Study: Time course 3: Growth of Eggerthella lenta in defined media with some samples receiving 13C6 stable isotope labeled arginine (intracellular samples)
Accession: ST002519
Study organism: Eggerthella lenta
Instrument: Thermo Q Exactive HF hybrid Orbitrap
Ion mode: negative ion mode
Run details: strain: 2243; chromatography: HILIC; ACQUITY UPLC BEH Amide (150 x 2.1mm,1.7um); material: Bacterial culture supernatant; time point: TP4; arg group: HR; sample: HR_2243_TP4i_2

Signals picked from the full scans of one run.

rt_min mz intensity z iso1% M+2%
9.25 292.904 8.2e4 - - -
9.25 73.233 8.1e4 - - -
9.25 414.847 7.7e4 - - -
9.25 293.928 7.4e4 - - -
9.25 195.715 3.3e4 - - -
9.25 97.726 3.2e4 - - -
9.25 79.967 2.6e4 - - -
9.25 117.022 2.5e4 - - -
9.25 212.018 1.9e4 - - -
9.26 194.995 2.2e5 - - -
9.26 96.975 1.8e5 - - -
9.26 78.946 1.2e5 - - -
9.26 292.832 1.1e5 - - -
9.26 97.239 7.6e4 - - -
9.26 194.933 6.6e4 - - -
9.26 194.963 6.3e4 - - -
9.28 194.901 1.9e5 - - -
9.28 294.872 1.8e5 - - -
9.28 194.895 1.6e5 - - -
9.28 292.827 6.0e4 - - -
9.28 392.849 3.2e4 - - -
9.28 334.880 1.9e4 - - -
9.28 212.133 1.8e4 - - -
9.29 198.893 9.9e4 - - -
9.29 508.995 7.3e4 - - -
9.29 608.920 2.8e4 - - -
9.30 640.774 1.5e4 - - -
9.31 706.814 3.4e4 - - -
9.33 357.836 2.2e4 - - -
9.33 606.972 2.0e4 - - -
9.33 207.015 1.4e4 - - -
9.34 300.049 2.8e4 - - -
9.34 544.798 2.4e4 - - -
9.34 74.025 1.7e4 - - -
9.34 137.024 1.7e4 - - -
9.34 68.014 1.4e4 - - -
9.35 243.864 2.1e4 - - -
9.35 301.053 1.5e4 - - -
9.36 111.020 1.8e5 - - -
9.36 102.020 1.7e5 - - -
